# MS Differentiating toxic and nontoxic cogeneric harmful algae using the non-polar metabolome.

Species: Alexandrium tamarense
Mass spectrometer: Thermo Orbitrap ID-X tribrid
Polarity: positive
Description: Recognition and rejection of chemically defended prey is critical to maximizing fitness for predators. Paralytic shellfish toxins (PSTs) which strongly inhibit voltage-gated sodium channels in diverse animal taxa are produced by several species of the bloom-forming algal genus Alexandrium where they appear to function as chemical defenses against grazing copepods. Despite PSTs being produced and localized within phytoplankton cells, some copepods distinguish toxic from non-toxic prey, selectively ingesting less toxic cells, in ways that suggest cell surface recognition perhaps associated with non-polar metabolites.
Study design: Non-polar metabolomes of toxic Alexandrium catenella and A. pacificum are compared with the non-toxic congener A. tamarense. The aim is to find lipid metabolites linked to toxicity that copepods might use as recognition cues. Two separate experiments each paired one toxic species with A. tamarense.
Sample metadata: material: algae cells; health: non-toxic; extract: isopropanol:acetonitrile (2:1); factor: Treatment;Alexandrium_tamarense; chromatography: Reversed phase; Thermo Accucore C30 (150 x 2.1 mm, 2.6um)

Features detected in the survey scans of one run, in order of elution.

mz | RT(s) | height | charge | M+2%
826.619 | 253 | 1.4e6 | 1 | 16
788.565 | 253 | 7.8e5 | 1 | 13
413.266 | 253 | 6.5e5 | - | -
766.583 | 253 | 2.9e6 | 1 | 12
764.544 | 253 | 1.1e6 | 1 | 9
628.494 | 253 | 3.7e5 | 1 | -
748.572 | 253 | 3.0e5 | 1 | -
786.624 | 255 | 9.1e5 | 1 | 18
518.478 | 256 | 6.3e5 | 1 | -
604.494 | 256 | 1.3e6 | 1 | 8
802.619 | 256 | 5.5e5 | 1 | 19
609.449 | 256 | 4.7e5 | 1 | -
753.468 | 256 | 3.2e5 | 1 | -
1271.940 | 256 | 2.8e5 | 1 | 32
798.609 | 257 | 1.3e6 | 1 | 7
663.499 | 257 | 8.6e5 | 1 | -
764.619 | 257 | 4.0e5 | 1 | -
1438.024 | 257 | 3.8e5 | 1 | 53
335.258 | 257 | 3.8e5 | 1 | -
591.498 | 257 | 2.9e5 | 1 | -
1347.971 | 257 | 1.4e6 | 1 | 49
701.454 | 257 | 7.7e5 | 1 | -
919.558 | 257 | 6.1e5 | 1 | 26
645.488 | 257 | 3.3e5 | 1 | -
707.536 | 258 | 1.4e6 | 1 | 11
690.507 | 258 | 7.8e5 | 1 | 10
810.573 | 258 | 5.2e5 | 1 | 16
513.555 | 258 | 3.9e5 | - | -
768.635 | 258 | 1.0e6 | 1 | 12
794.651 | 258 | 9.3e5 | 1 | 15
526.567 | 258 | 8.4e5 | 1 | 9
970.682 | 258 | 5.5e5 | 1 | 18
672.523 | 260 | 2.5e6 | 1 | 9
716.523 | 260 | 1.4e6 | 1 | 13
694.505 | 260 | 5.3e5 | 1 | 9
716.487 | 260 | 4.0e5 | 1 | -
717.581 | 260 | 2.8e5 | 1 | -
668.619 | 261 | 6.3e5 | 1 | 10
828.635 | 262 | 1.4e6 | 1 | 18
416.373 | 263 | 6.0e5 | - | -
803.484 | 263 | 5.1e5 | - | -
677.583 | 263 | 4.3e5 | 1 | -
718.541 | 263 | 3.1e5 | 1 | -
837.553 | 263 | 2.9e5 | 1 | -
757.552 | 263 | 1.8e6 | 1 | -
478.389 | 263 | 1.5e6 | - | -
1448.003 | 263 | 1.1e6 | 1 | 58
713.514 | 263 | 7.2e5 | 1 | 14
935.553 | 263 | 6.4e5 | 1 | 17
385.274 | 263 | 6.3e5 | 1 | -
814.635 | 263 | 5.0e5 | 1 | 18
751.470 | 264 | 1.1e6 | 1 | 17
698.539 | 264 | 8.1e5 | 1 | 14
800.619 | 264 | 5.0e5 | 1 | -
894.682 | 264 | 2.8e6 | 1 | 18
715.566 | 264 | 1.6e6 | 1 | 4
844.666 | 264 | 3.4e5 | 1 | -
1297.956 | 265 | 1.1e6 | 1 | 43
592.650 | 266 | 1.1e6 | 1 | 12
545.456 | 266 | 8.9e5 | - | -
932.661 | 266 | 8.1e5 | 1 | 26
677.619 | 266 | 6.3e5 | 1 | -
1325.003 | 266 | 5.0e5 | 1 | 54
653.436 | 266 | 4.0e5 | 1 | -
608.525 | 266 | 1.5e6 | 1 | 9
436.342 | 266 | 1.4e6 | 1 | -
563.467 | 266 | 1.3e6 | 1 | 11
635.572 | 266 | 8.7e5 | - | -
965.600 | 266 | 7.8e5 | 1 | 25
1002.739 | 266 | 7.7e5 | 1 | 21
960.692 | 266 | 5.5e5 | 1 | 17
392.288 | 266 | 5.1e5 | - | -
1016.755 | 266 | 4.6e5 | 1 | 38
574.510 | 266 | 4.0e5 | - | -
691.635 | 266 | 3.5e5 | 1 | -
1147.909 | 267 | 2.1e6 | 1 | 32
761.677 | 267 | 1.2e6 | 1 | 15
656.540 | 267 | 5.0e5 | 1 | -
540.535 | 267 | 4.2e5 | 1 | -
601.423 | 267 | 4.0e5 | 1 | -
569.435 | 267 | 1.9e6 | 1 | 13
670.556 | 267 | 3.2e5 | 1 | -
809.589 | 267 | 3.0e5 | 1 | -
766.559 | 268 | 2.6e6 | 1 | 12
369.352 | 268 | 1.2e6 | 1 | -
920.697 | 268 | 9.7e5 | 1 | 20
1174.956 | 268 | 9.7e5 | 1 | 39
733.645 | 268 | 8.6e5 | 1 | 13
494.566 | 268 | 8.3e5 | 1 | -
1180.021 | 268 | 7.9e5 | 1 | 34
774.573 | 268 | 5.9e5 | 1 | -
848.625 | 268 | 4.1e5 | - | -
577.519 | 268 | 3.9e5 | - | -
546.460 | 268 | 3.9e5 | - | -
849.628 | 268 | 3.8e5 | - | -
578.536 | 268 | 3.8e5 | 1 | -
749.533 | 268 | 3.2e5 | 1 | -
706.541 | 268 | 2.9e5 | 1 | -
335.258 | 268 | 2.8e5 | 1 | -
1365.055 | 268 | 7.3e5 | 1 | 36
1567.116 | 268 | 4.7e5 | 1 | 56
1202.003 | 268 | 3.7e5 | 1 | 41
607.504 | 268 | 3.1e5 | - | -
862.653 | 268 | 2.9e5 | 1 | -
771.573 | 269 | 1.4e6 | 1 | 30
691.562 | 269 | 5.2e5 | 1 | -
173.449 | 269 | 3.2e5 | - | -
606.509 | 269 | 8.3e5 | 1 | -
819.513 | 269 | 6.6e5 | 1 | 20
851.564 | 269 | 5.8e5 | 1 | -
820.606 | 269 | 4.2e5 | - | -
661.480 | 269 | 3.9e5 | 1 | -
338.342 | 269 | 3.8e5 | 1 | -
872.603 | 269 | 3.7e5 | 1 | -
1046.744 | 269 | 3.3e5 | 1 | -
634.552 | 269 | 2.9e5 | - | -
846.609 | 270 | 1.0e6 | 1 | 13
656.525 | 270 | 9.1e5 | 1 | 36
611.465 | 270 | 4.4e5 | - | -
907.558 | 270 | 3.3e5 | 1 | -
1197.924 | 271 | 3.5e5 | 1 | -
595.472 | 271 | 1.1e6 | - | -
657.520 | 271 | 7.2e5 | 1 | -
1224.972 | 271 | 5.9e5 | 1 | 40
668.525 | 271 | 4.5e5 | 1 | -
1098.715 | 271 | 4.1e5 | - | -
313.274 | 271 | 3.5e5 | 1 | -
1099.674 | 271 | 2.8e5 | 1 | -
311.237 | 272 | 4.5e5 | - | -
587.467 | 272 | 4.3e5 | 1 | -
569.457 | 272 | 3.4e5 | 1 | -
1247.940 | 272 | 2.8e6 | 1 | 51
613.483 | 272 | 2.7e6 | 1 | 13
595.472 | 272 | 1.5e6 | 1 | -
1221.924 | 272 | 1.5e6 | 1 | 35
651.439 | 272 | 1.4e6 | 1 | 13
682.541 | 272 | 1.0e6 | 1 | 17
720.562 | 273 | 2.4e6 | 1 | 7
285.242 | 273 | 2.0e6 | 1 | -
703.452 | 273 | 5.2e5 | 1 | -
725.518 | 273 | 5.1e5 | 1 | -
1463.092 | 273 | 4.2e5 | 1 | 54
173.448 | 273 | 3.7e5 | - | -
918.604 | 273 | 3.1e5 | 1 | -
730.583 | 273 | 2.9e5 | 1 | -
850.617 | 273 | 2.8e6 | 1 | 18
848.588 | 273 | 1.9e6 | 1 | 17
750.586 | 273 | 7.8e5 | 1 | -
660.577 | 273 | 5.2e5 | 1 | -
853.544 | 273 | 3.2e5 | - | -
674.516 | 273 | 3.1e5 | - | -
1363.060 | 273 | 2.7e5 | 1 | -
921.574 | 274 | 3.5e5 | 1 | -
636.577 | 274 | 4.0e5 | 1 | -
1142.771 | 274 | 2.8e5 | 1 | -
424.451 | 275 | 3.0e6 | 1 | -
511.556 | 276 | 3.9e5 | 1 | -
610.184 | 276 | 6.6e5 | 1 | 25
756.599 | 276 | 3.9e5 | - | -
717.651 | 277 | 1.2e6 | 1 | 9
774.609 | 277 | 8.6e5 | 1 | 12
808.666 | 277 | 3.9e5 | 1 | 13
780.635 | 277 | 1.0e6 | 1 | 13
754.619 | 277 | 8.8e5 | 1 | 18
644.525 | 277 | 3.2e5 | 1 | -
656.525 | 278 | 2.7e6 | 1 | 9
1129.685 | 278 | 1.2e6 | 1 | 31
661.480 | 278 | 1.2e6 | 1 | 8
684.556 | 278 | 6.6e5 | 1 | 12
431.384 | 278 | 3.4e5 | - | -
479.392 | 279 | 4.7e5 | - | -
784.588 | 279 | 3.3e5 | 1 | -
756.556 | 279 | 8.5e5 | 1 | 14
492.405 | 279 | 6.5e5 | 1 | -
797.589 | 279 | 4.3e5 | 1 | 15
761.512 | 279 | 3.5e5 | 1 | 19
806.614 | 279 | 2.8e5 | 1 | 15
632.525 | 280 | 1.1e6 | 1 | 10
413.266 | 280 | 6.6e5 | - | -
637.480 | 280 | 4.5e5 | 1 | 9
732.556 | 281 | 2.7e6 | 1 | 14
737.512 | 281 | 1.2e6 | 1 | 13
760.588 | 281 | 9.7e5 | 1 | 19
450.467 | 281 | 7.7e5 | 1 | -
649.588 | 282 | 2.1e6 | 1 | 9
691.635 | 282 | 1.3e6 | 1 | 12
550.629 | 282 | 1.3e6 | 1 | 8
705.651 | 282 | 7.5e5 | 1 | 14
691.598 | 282 | 3.7e5 | 1 | 14
1138.956 | 283 | 1.5e6 | 1 | 32
1230.034 | 283 | 4.6e5 | 1 | 37
1208.052 | 283 | 3.8e5 | 1 | 33
907.522 | 283 | 3.4e5 | - | -
648.568 | 283 | 2.8e5 | 1 | -
1047.877 | 283 | 2.4e6 | 1 | 26
949.605 | 283 | 7.1e5 | 1 | 24
530.478 | 283 | 5.8e5 | 1 | -
694.619 | 283 | 3.8e5 | 1 | -
495.441 | 283 | 3.6e5 | 1 | -
1028.755 | 284 | 5.6e5 | 1 | 18
1076.635 | 284 | 6.4e5 | 1 | 24
958.677 | 284 | 3.7e5 | 1 | 30
986.708 | 284 | 3.7e5 | 1 | 21
1042.771 | 284 | 3.1e5 | 1 | 24
1036.710 | 284 | 2.8e5 | - | -
987.904 | 285 | 8.5e5 | 1 | 21
1027.654 | 285 | 7.0e5 | 1 | 18
775.692 | 285 | 4.7e5 | 1 | -
780.575 | 285 | 5.6e5 | 1 | 16
527.570 | 285 | 3.3e5 | - | -
475.460 | 286 | 1.8e6 | 1 | 6
1123.908 | 286 | 3.8e5 | 1 | 32
830.651 | 286 | 3.2e5 | 1 | -
497.515 | 287 | 1.2e6 | 1 | 9
843.755 | 287 | 1.1e6 | 1 | 16
993.053 | 287 | 1.0e6 | 1 | 32
511.531 | 287 | 6.4e5 | 1 | -
568.614 | 287 | 4.0e5 | 1 | -
811.546 | 287 | 3.9e5 | - | -
1007.069 | 287 | 3.7e5 | 1 | 17
927.930 | 287 | 3.5e5 | 1 | -
617.550 | 287 | 3.5e5 | - | -
942.739 | 287 | 3.3e5 | - | -
1041.953 | 287 | 2.9e5 | 1 | 36
880.666 | 287 | 2.0e6 | 1 | 18
526.567 | 287 | 1.1e6 | - | -
777.549 | 287 | 1.0e6 | 1 | 12
1063.935 | 287 | 6.8e5 | 1 | 39
1199.940 | 287 | 5.9e5 | 1 | 42
1117.984 | 287 | 4.9e5 | 1 | 32
789.564 | 287 | 3.1e5 | 1 | -
571.472 | 287 | 2.9e5 | - | -
710.572 | 288 | 1.9e6 | 1 | 14
634.541 | 288 | 5.9e5 | 1 | -
589.483 | 288 | 4.5e5 | 1 | -
786.601 | 288 | 1.5e6 | 1 | 13
837.553 | 288 | 8.2e5 | 1 | 20
1203.029 | 288 | 5.1e5 | 1 | 64
1275.971 | 288 | 4.1e5 | 1 | 46
566.598 | 289 | 9.2e5 | 1 | -
580.614 | 289 | 8.0e5 | 1 | -
752.661 | 289 | 5.2e5 | 1 | -
616.551 | 289 | 4.3e5 | - | -
1583.144 | 289 | 4.3e5 | 1 | 77
1217.045 | 289 | 2.9e5 | - | -
1268.956 | 289 | 5.0e5 | 1 | 42
1344.987 | 289 | 4.4e5 | 1 | 42
1273.911 | 290 | 1.0e6 | 1 | 39
721.507 | 290 | 8.4e5 | 1 | -
738.550 | 290 | 5.5e5 | - | -
1137.906 | 290 | 3.6e5 | 1 | -
707.491 | 290 | 2.8e6 | - | -
479.494 | 290 | 2.4e6 | 1 | 8
1141.940 | 290 | 1.2e6 | 1 | 35
1349.942 | 290 | 6.8e5 | 1 | -
637.480 | 290 | 3.2e5 | - | -
747.662 | 291 | 2.3e6 | 1 | 8
1369.937 | 291 | 9.9e5 | - | -
792.606 | 291 | 7.1e5 | 1 | -
173.449 | 291 | 6.3e5 | - | -
706.496 | 291 | 6.2e5 | 1 | -
1299.927 | 291 | 4.5e5 | 1 | 40
701.410 | 291 | 2.9e5 | - | -
1398.989 | 292 | 1.6e6 | 1 | 42
632.525 | 292 | 1.5e6 | 1 | 10
722.527 | 292 | 1.1e6 | 1 | -
906.682 | 292 | 4.6e5 | 1 | -
1325.900 | 292 | 4.1e5 | 1 | 89
607.391 | 292 | 2.9e5 | - | -
694.496 | 292 | 4.1e5 | - | -
1384.975 | 293 | 2.9e5 | - | -
749.539 | 293 | 2.9e5 | - | -
737.547 | 293 | 1.7e6 | - | -
708.496 | 293 | 1.4e6 | - | -
808.630 | 293 | 5.5e5 | 1 | -
1075.713 | 293 | 5.1e5 | 1 | -
173.448 | 293 | 4.6e5 | - | -
791.549 | 293 | 3.3e5 | - | -
758.572 | 294 | 1.1e6 | 1 | 5
1156.838 | 296 | 3.1e5 | 1 | -
778.559 | 297 | 5.2e5 | 1 | -
731.666 | 297 | 2.9e5 | 1 | 15
458.420 | 297 | 3.3e5 | - | -
478.389 | 298 | 1.5e6 | 1 | 6
492.405 | 298 | 7.7e5 | 1 | 9
1054.771 | 298 | 3.0e5 | 1 | 30
582.509 | 298 | 1.5e6 | 1 | 6
587.465 | 298 | 1.3e6 | 1 | 10
810.703 | 298 | 3.5e5 | 1 | 15
984.692 | 298 | 3.2e5 | 1 | 23
794.651 | 299 | 2.8e5 | 1 | 13
907.713 | 299 | 4.4e5 | 1 | 23
848.539 | 299 | 3.9e5 | 1 | 16
436.342 | 300 | 1.5e6 | 1 | 4
479.493 | 300 | 1.4e6 | 1 | 5
566.598 | 300 | 1.3e6 | 1 | 8
580.614 | 300 | 8.9e5 | 1 | 8
826.557 | 300 | 6.7e5 | 1 | 15
416.373 | 300 | 5.5e5 | - | -
1030.771 | 300 | 3.4e5 | 1 | -
682.541 | 301 | 1.4e6 | 1 | 10
770.651 | 301 | 1.0e6 | 1 | 12
656.525 | 301 | 6.9e5 | 1 | 9
687.496 | 301 | 6.7e5 | 1 | 13
661.480 | 301 | 4.1e5 | 1 | 17
710.572 | 302 | 2.7e5 | 1 | 15
393.298 | 302 | 3.2e5 | - | -
413.266 | 303 | 9.1e5 | - | -
735.727 | 303 | 5.6e5 | 1 | 11
437.345 | 304 | 3.6e5 | - | -
692.619 | 305 | 5.0e5 | 1 | 10
706.635 | 305 | 4.0e5 | 1 | 10
632.525 | 305 | 1.2e6 | 1 | 10
637.480 | 305 | 7.0e5 | 1 | 11
868.745 | 305 | 2.8e5 | 1 | 22
696.650 | 307 | 2.9e5 | 1 | 14
705.614 | 307 | 4.8e5 | 1 | 13
800.617 | 309 | 4.7e5 | 1 | 11
1006.771 | 309 | 4.2e5 | 1 | 24
572.525 | 309 | 3.1e5 | 1 | -
620.682 | 309 | 4.9e5 | 1 | -
684.203 | 310 | 2.0e6 | 1 | 30
693.578 | 311 | 2.9e5 | - | -
761.677 | 312 | 7.8e5 | 1 | 12
663.454 | 312 | 4.2e5 | 1 | -
926.786 | 312 | 2.9e5 | 1 | 22
709.515 | 312 | 2.8e5 | - | -
1263.737 | 313 | 5.1e5 | 1 | 29
764.651 | 313 | 3.7e5 | 1 | -
763.557 | 313 | 3.6e5 | 1 | -
741.575 | 314 | 1.2e6 | 1 | 13
1014.739 | 314 | 5.7e5 | 1 | 31
1070.802 | 314 | 5.0e5 | 1 | 39
638.656 | 314 | 1.7e6 | 1 | 7
582.593 | 314 | 1.1e6 | 1 | -
1056.786 | 314 | 8.3e5 | 1 | 36
537.535 | 315 | 2.5e6 | 1 | -
624.640 | 315 | 1.9e6 | 1 | 8
629.454 | 315 | 7.9e5 | 1 | -
928.663 | 315 | 7.5e5 | 1 | 24
681.468 | 315 | 5.0e5 | 1 | -
636.556 | 315 | 2.3e6 | 1 | 8
1068.669 | 315 | 9.2e5 | 1 | 28
794.590 | 315 | 7.3e5 | 1 | -
986.708 | 315 | 7.2e5 | 1 | 26
977.600 | 315 | 4.8e5 | 1 | -
633.557 | 315 | 4.3e5 | 1 | -
313.274 | 316 | 6.1e5 | 1 | -
1199.016 | 316 | 2.9e5 | 1 | 40
173.448 | 316 | 2.9e5 | - | -
591.498 | 316 | 2.7e6 | 1 | 8
573.488 | 316 | 2.0e6 | 1 | 12
335.258 | 316 | 5.8e5 | 1 | -
652.532 | 316 | 3.5e5 | 1 | -
999.643 | 317 | 9.1e5 | 1 | -
1587.134 | 317 | 3.7e5 | 1 | 96
1500.029 | 318 | 1.5e6 | 1 | 68
792.575 | 318 | 1.2e6 | 1 | -
1545.087 | 318 | 1.0e6 | 1 | 62
1815.212 | 318 | 6.8e5 | 1 | 85
982.627 | 318 | 6.5e5 | 1 | -
173.449 | 318 | 3.4e5 | - | -
984.829 | 318 | 3.3e5 | 1 | -
954.595 | 318 | 1.4e6 | 1 | 33
894.529 | 318 | 1.4e6 | 1 | 14
1483.022 | 318 | 8.8e5 | 1 | 21
1906.175 | 318 | 7.5e5 | 1 | -
659.572 | 318 | 6.7e5 | 1 | -
1482.018 | 318 | 5.8e5 | - | -
522.597 | 318 | 4.4e5 | 1 | -
1055.656 | 318 | 3.7e5 | 1 | 27
801.607 | 318 | 3.1e5 | - | -
953.575 | 318 | 3.0e5 | - | -
887.569 | 319 | 5.9e5 | - | -
1089.837 | 319 | 3.8e5 | 1 | -
1817.058 | 319 | 3.4e5 | - | -
1142.823 | 319 | 3.9e5 | 1 | 44
634.541 | 320 | 9.5e5 | 1 | 9
532.439 | 320 | 5.5e5 | 1 | -
999.507 | 320 | 3.7e5 | 1 | -
1727.121 | 320 | 1.4e6 | 1 | 85
1840.050 | 320 | 1.3e6 | 1 | -
934.520 | 320 | 5.1e5 | 1 | -
1088.834 | 320 | 4.8e5 | - | -
1863.125 | 320 | 3.2e5 | 1 | -
888.572 | 320 | 3.2e5 | 1 | -
1919.189 | 320 | 2.8e5 | 1 | -
1905.173 | 321 | 4.3e5 | - | -
950.687 | 321 | 3.0e5 | 1 | -
998.648 | 321 | 1.8e6 | - | -
840.573 | 321 | 5.2e5 | 1 | -
760.588 | 322 | 1.1e6 | 1 | 14
564.535 | 322 | 1.0e6 | 1 | -
800.617 | 322 | 3.3e5 | 1 | -
1572.027 | 323 | 1.7e6 | 1 | 73
1376.882 | 323 | 5.0e5 | 1 | 35
1595.102 | 323 | 5.0e5 | 1 | 92
1550.044 | 323 | 3.4e5 | 1 | 64
1637.149 | 323 | 3.1e5 | 1 | 68
714.521 | 323 | 7.4e5 | 1 | 9
